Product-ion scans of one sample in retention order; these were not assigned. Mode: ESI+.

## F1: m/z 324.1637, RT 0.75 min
BEGIN PEAKS
272.1359, 100
210.0897, 94
292.1646, 55
164.0932, 34
269.1619, 32
229.1554, 30
200.1509, 25
183.1494, 25
301.1618, 21
112.0878, 16
213.0881, 15
183.1260, 13
201.0852, 9
178.0895, 9
141.1040, 9
195.0768, 8
255.1102, 8
273.1367, 7
86.0972, 7
125.0723, 6
244.1415, 6
211.0904, 6
212.1034, 5
157.1091, 4
271.1502, 4
169.0843, 4
153.0660, 4
120.0811, 4
129.1011, 4
END PEAKS

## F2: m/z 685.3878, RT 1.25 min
BEGIN PEAKS
244.1299, 100
444.2455, 66
147.0770, 19
445.2460, 13
245.1339, 12
173.1294, 10
130.0506, 5
END PEAKS

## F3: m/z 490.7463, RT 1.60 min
BEGIN PEAKS
360.6879, 100
361.1897, 39
116.0709, 11
361.6906, 10
110.0712, 9
129.1020, 8
244.1299, 6
341.1812, 5
245.1311, 4
84.0807, 4
END PEAKS

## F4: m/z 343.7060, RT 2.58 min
BEGIN PEAKS
229.1575, 100
214.1314, 38
142.0988, 33
169.1099, 21
112.0880, 20
186.1355, 16
311.1863, 12
120.0822, 12
230.1594, 12
127.0887, 11
156.0963, 11
116.0717, 10
183.1499, 10
86.0991, 9
155.0824, 8
132.1020, 8
215.1385, 8
197.1069, 7
217.1350, 6
185.1692, 5
140.0842, 5
154.0956, 4
END PEAKS

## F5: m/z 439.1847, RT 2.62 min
BEGIN PEAKS
211.0930, 100
439.1839, 68
324.1498, 56
183.1049, 41
229.0991, 35
326.1284, 31
86.0754, 28
116.0424, 17
212.0965, 11
325.1519, 9
327.1313, 6
213.1075, 5
184.1078, 4
230.1018, 4
END PEAKS

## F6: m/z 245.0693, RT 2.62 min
BEGIN PEAKS
245.0693, 100
120.0514, 50
154.0361, 36
98.0354, 9
217.0809, 8
121.0535, 3
172.0677, 3
153.0267, 2
137.0365, 2
END PEAKS

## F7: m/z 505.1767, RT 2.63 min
BEGIN PEAKS
229.0994, 100
230.0578, 38
136.0420, 16
230.1015, 11
249.1004, 8
226.0632, 7
86.0752, 7
END PEAKS

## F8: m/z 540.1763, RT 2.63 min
BEGIN PEAKS
215.0871, 100
200.0909, 55
86.0752, 19
228.0795, 16
183.1054, 12
216.0885, 10
155.0791, 10
211.0937, 9
316.1102, 8
141.0688, 8
308.1219, 7
418.1345, 7
183.0681, 7
409.1411, 6
537.1725, 6
201.0771, 6
126.0240, 5
201.0913, 5
195.0663, 5
294.1099, 4
312.1173, 4
END PEAKS

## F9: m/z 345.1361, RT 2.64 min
BEGIN PEAKS
110.0442, 100
251.0891, 82
229.0997, 65
223.1008, 52
116.0421, 41
178.0903, 31
86.0752, 27
166.0204, 9
230.1010, 9
217.0963, 9
252.0909, 8
183.1043, 7
224.1042, 6
138.0310, 6
211.0919, 6
111.0467, 5
234.0685, 4
95.0376, 4
END PEAKS

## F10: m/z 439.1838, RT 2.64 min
BEGIN PEAKS
211.0929, 100
439.1825, 69
324.1495, 51
183.1041, 45
326.1284, 42
86.0749, 42
229.0992, 41
116.0423, 25
212.0960, 12
213.1055, 10
325.1522, 9
342.1547, 8
184.1082, 8
197.0806, 8
327.1299, 7
169.0940, 7
310.1407, 5
230.1017, 4
END PEAKS

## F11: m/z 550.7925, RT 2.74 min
BEGIN PEAKS
230.1143, 100
136.0762, 31
365.2190, 21
155.0819, 20
235.1453, 17
217.1342, 12
231.1158, 12
337.2247, 12
183.1500, 10
213.0880, 10
245.1284, 9
263.1399, 9
120.0806, 6
252.1369, 5
127.0866, 5
116.0711, 5
399.2025, 5
133.0618, 4
360.1912, 4
END PEAKS

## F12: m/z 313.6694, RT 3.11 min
BEGIN PEAKS
178.0618, 100
273.1347, 99
116.0712, 93
206.0581, 74
301.1302, 57
160.0506, 23
86.0978, 21
274.1382, 16
207.0595, 10
188.0503, 8
179.0665, 7
161.0556, 6
132.0565, 5
183.1474, 5
302.1357, 5
186.1047, 4
231.0927, 4
132.1001, 4
END PEAKS

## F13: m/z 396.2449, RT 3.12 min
BEGIN PEAKS
212.1180, 100
229.1578, 92
353.1953, 38
185.1071, 28
281.2258, 16
325.2108, 14
195.0970, 14
213.1223, 13
154.0858, 13
253.2278, 12
178.0657, 12
223.0864, 12
86.1003, 12
230.1608, 11
326.2072, 10
269.1419, 10
116.0690, 9
156.0745, 8
140.1421, 8
240.1146, 7
355.1840, 7
120.0801, 7
241.0926, 7
281.1977, 7
336.1787, 7
394.0902, 7
280.1883, 6
183.0952, 6
376.6920, 6
91.0570, 6
192.1178, 6
230.0992, 6
233.1358, 6
389.1655, 6
132.0859, 6
167.1157, 6
END PEAKS

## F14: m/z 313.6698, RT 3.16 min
BEGIN PEAKS
178.0605, 100
273.1357, 97
116.0711, 89
206.0577, 68
301.1313, 44
160.0506, 33
188.0473, 18
86.0988, 17
274.1420, 13
302.1355, 12
186.1010, 12
217.0751, 10
133.0411, 8
273.0999, 6
178.0258, 6
207.0586, 6
312.1233, 6
179.0663, 6
205.0676, 6
136.0534, 5
231.0858, 5
154.1576, 5
167.1204, 5
303.1343, 4
END PEAKS

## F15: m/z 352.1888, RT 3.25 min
BEGIN PEAKS
235.1094, 100
179.1198, 57
352.1867, 38
123.0550, 16
137.1101, 9
180.1239, 8
236.1139, 5
END PEAKS

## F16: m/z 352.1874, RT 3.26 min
BEGIN PEAKS
235.1099, 100
179.1204, 51
352.1884, 37
236.1161, 15
180.1240, 11
123.0569, 10
207.1168, 8
350.2022, 7
219.1123, 7
96.0442, 7
179.0879, 6
133.0893, 5
120.0830, 4
114.0902, 4
138.0681, 4
86.0960, 4
116.0692, 4
171.1078, 4
197.1314, 4
248.0348, 4
285.0885, 4
END PEAKS

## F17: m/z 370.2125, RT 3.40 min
BEGIN PEAKS
273.1344, 100
178.0618, 69
301.1292, 63
229.1579, 60
206.0578, 45
274.1369, 26
86.0958, 15
160.0534, 14
183.1490, 13
211.1436, 13
188.0449, 8
155.0611, 7
302.1410, 5
230.1487, 5
156.0804, 5
295.1385, 5
132.0991, 5
207.0533, 4
231.0919, 4
179.0643, 4
119.0466, 4
END PEAKS

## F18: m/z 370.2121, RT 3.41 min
BEGIN PEAKS
273.1355, 100
301.1315, 58
229.1560, 56
178.0621, 39
206.0577, 27
274.1401, 16
302.1286, 15
160.0489, 14
183.1534, 11
188.0475, 9
207.0579, 7
86.0964, 7
211.1402, 6
179.0653, 5
230.1634, 5
184.1499, 5
132.0557, 4
116.0680, 4
215.1387, 4
END PEAKS

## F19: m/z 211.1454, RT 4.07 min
BEGIN PEAKS
211.1469, 100
86.0967, 33
169.0733, 12
154.0729, 11
193.0963, 10
138.1306, 10
183.1522, 9
155.1474, 9
193.0743, 8
98.0587, 8
114.0913, 7
165.0687, 7
100.0760, 7
110.0684, 6
98.0448, 6
116.0521, 6
189.0425, 5
134.0115, 5
149.9421, 5
115.0894, 5
141.0744, 4
153.0463, 4
186.0539, 4
150.0713, 3
184.1567, 3
END PEAKS

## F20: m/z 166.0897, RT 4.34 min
BEGIN PEAKS
120.0804, 100
84.9603, 36
124.0881, 32
123.0896, 13
125.9880, 11
121.0863, 8
85.9700, 7
155.0231, 7
132.0497, 7
152.0669, 6
124.0516, 5
125.0539, 5
144.0042, 5
103.0550, 5
131.0506, 5
143.0172, 5
154.0512, 5
107.0556, 5
120.9831, 4
149.0623, 4
139.0934, 4
END PEAKS

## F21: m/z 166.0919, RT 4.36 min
BEGIN PEAKS
120.0824, 100
166.0895, 30
124.0839, 28
84.9578, 14
143.9867, 7
131.0516, 5
149.1125, 5
93.0692, 5
85.0639, 5
123.0867, 5
139.1210, 4
150.0640, 4
163.0769, 4
152.0948, 4
END PEAKS

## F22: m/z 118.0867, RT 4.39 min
BEGIN PEAKS
118.0869, 100
79.0541, 6
END PEAKS

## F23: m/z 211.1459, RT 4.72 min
BEGIN PEAKS
211.1462, 100
86.0972, 12
98.0631, 10
183.1516, 10
155.1567, 7
166.1224, 6
154.0362, 5
116.0034, 5
143.9965, 4
169.0816, 4
97.0411, 4
194.1240, 4
82.0653, 4
86.0833, 4
114.0896, 4
154.0683, 4
195.0778, 3
138.9920, 3
END PEAKS

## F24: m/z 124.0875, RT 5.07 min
BEGIN PEAKS
124.0889, 100
79.0545, 9
106.0722, 7
106.0909, 6
105.0749, 5
107.0616, 4
121.0763, 4
112.0403, 4
116.9756, 3
80.0509, 3
105.0341, 3
84.9506, 3
END PEAKS

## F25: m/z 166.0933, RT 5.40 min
BEGIN PEAKS
120.0808, 100
166.0931, 92
124.0881, 50
103.0573, 17
121.0820, 16
84.9591, 12
125.1088, 9
132.0492, 7
148.0657, 7
83.0593, 6
104.0582, 6
123.0360, 6
139.0229, 6
138.0261, 6
125.0910, 5
149.0543, 5
82.0273, 5
131.0438, 5
126.0988, 5
END PEAKS

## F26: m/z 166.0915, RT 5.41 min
BEGIN PEAKS
120.0799, 100
124.0847, 25
107.0598, 8
93.0226, 7
84.9579, 6
132.0463, 6
121.9570, 5
138.0836, 5
122.0739, 5
120.0156, 5
103.0533, 4
162.0099, 4
148.0853, 4
END PEAKS

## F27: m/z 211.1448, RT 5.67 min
BEGIN PEAKS
211.1472, 100
86.0950, 10
98.0601, 8
183.1496, 8
114.0918, 7
169.0740, 6
189.0874, 5
149.0947, 4
162.0131, 4
141.0010, 4
150.0692, 4
193.0775, 4
167.1362, 3
110.9769, 3
168.0736, 3
150.0992, 3
END PEAKS

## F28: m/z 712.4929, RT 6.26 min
BEGIN PEAKS
575.5049, 100
576.5095, 21
712.4901, 10
END PEAKS

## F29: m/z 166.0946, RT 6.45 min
BEGIN PEAKS
120.0802, 100
166.0984, 79
124.0859, 72
125.0741, 20
120.0597, 14
123.0504, 11
121.0911, 10
131.0469, 6
139.0538, 6
123.0924, 6
147.0794, 5
75.0279, 4
END PEAKS

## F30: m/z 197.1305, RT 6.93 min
BEGIN PEAKS
197.1334, 100
154.0583, 11
143.1216, 10
99.0622, 9
158.9563, 7
98.0599, 7
163.0833, 7
182.0743, 6
END PEAKS

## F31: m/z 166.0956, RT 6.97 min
BEGIN PEAKS
124.0882, 100
120.0814, 67
166.0962, 58
148.0571, 7
121.0836, 7
131.0459, 6
125.0883, 6
149.0399, 5
125.0584, 5
126.0507, 5
129.1061, 5
107.0582, 5
107.9986, 4
143.9972, 4
END PEAKS

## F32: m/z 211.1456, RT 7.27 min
BEGIN PEAKS
211.1463, 100
99.0691, 10
133.0251, 10
138.1304, 10
153.0503, 10
96.0466, 9
114.0918, 9
151.0398, 9
154.0997, 9
195.1068, 9
195.0785, 8
183.1512, 7
151.0741, 7
122.0734, 5
END PEAKS

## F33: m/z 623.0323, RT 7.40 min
BEGIN PEAKS
623.0363, 100
245.9383, 99
540.0060, 71
393.9764, 59
247.9368, 53
287.9464, 48
413.9778, 47
243.9408, 42
558.0168, 41
455.9930, 36
267.9411, 32
331.9538, 32
246.9237, 32
212.9164, 31
269.9351, 30
204.9750, 28
351.9613, 25
274.9301, 25
288.9373, 24
227.9291, 24
311.9486, 22
477.9909, 22
475.9898, 20
333.9507, 20
289.9456, 19
248.9143, 19
290.9302, 19
263.9503, 18
411.9769, 18
225.9322, 18
229.9251, 17
208.9279, 17
228.9133, 17
349.9651, 17
309.9527, 16
182.9716, 15
END PEAKS

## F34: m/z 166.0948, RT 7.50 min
BEGIN PEAKS
166.0966, 100
120.0797, 75
124.0852, 64
121.0847, 10
125.0886, 8
149.0594, 7
125.0735, 6
84.0382, 5
126.1013, 4
103.0557, 3
113.0501, 3
148.0592, 3
148.0856, 3
END PEAKS

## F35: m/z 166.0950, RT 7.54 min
BEGIN PEAKS
166.0985, 100
124.0877, 91
120.0818, 65
125.0783, 13
149.0864, 8
148.0858, 6
103.0534, 4
END PEAKS

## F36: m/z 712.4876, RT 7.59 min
BEGIN PEAKS
575.5059, 100
576.5098, 21
712.4913, 12
280.2640, 7
95.0865, 5
81.0702, 4
END PEAKS

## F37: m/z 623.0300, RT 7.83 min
BEGIN PEAKS
623.0328, 100
245.9381, 67
540.0037, 47
393.9727, 40
246.9223, 38
413.9820, 34
243.9422, 34
558.0148, 31
287.9489, 29
247.9309, 26
455.9889, 25
329.9626, 23
475.9988, 23
331.9545, 20
309.9518, 20
269.9384, 20
244.9274, 19
267.9389, 18
351.9627, 18
254.9236, 16
210.9188, 15
182.9682, 15
289.9477, 14
227.9254, 12
185.9512, 12
204.9740, 12
229.9188, 11
349.9680, 11
226.9161, 11
477.9877, 10
270.9199, 10
248.9136, 10
212.9151, 10
311.9497, 10
415.9612, 9
191.9592, 9
END PEAKS

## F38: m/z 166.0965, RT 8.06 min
BEGIN PEAKS
166.0982, 100
124.0878, 93
120.0817, 88
125.0778, 20
103.0557, 8
121.0880, 8
149.0695, 7
148.0883, 6
107.0475, 5
79.0572, 4
84.0445, 4
148.0579, 4
139.1254, 4
END PEAKS

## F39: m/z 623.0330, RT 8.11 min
BEGIN PEAKS
623.0344, 100
245.9371, 77
243.9416, 69
540.0045, 46
247.9266, 35
212.9131, 34
246.9235, 33
285.9575, 31
393.9704, 30
331.9575, 30
227.9254, 29
269.9332, 29
455.9899, 28
289.9456, 26
476.0003, 25
248.9124, 24
228.9127, 23
223.9390, 21
225.9312, 20
477.9807, 20
413.9816, 19
558.0130, 19
309.9543, 18
229.9189, 18
265.9463, 17
351.9582, 17
183.9504, 15
541.0074, 15
415.9718, 14
244.9255, 14
125.9911, 13
241.9419, 12
478.9895, 12
167.9382, 12
290.9132, 12
204.9743, 11
END PEAKS

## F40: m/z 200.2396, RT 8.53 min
BEGIN PEAKS
200.2382, 100
199.1023, 12
199.2052, 11
200.1318, 10
END PEAKS

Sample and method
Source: Escherichia coli
MS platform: maXis 4G
Study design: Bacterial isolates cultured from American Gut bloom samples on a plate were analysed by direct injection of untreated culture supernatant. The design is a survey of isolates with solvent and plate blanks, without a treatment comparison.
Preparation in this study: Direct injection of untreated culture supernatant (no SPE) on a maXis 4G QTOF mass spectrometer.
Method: direct injection, maXis 4G
Setting: American Gut bloom isolates
Extract: untreated, no SPE
Material: culture supernatant
Project: AMG Bloom Attack untreated supernatant
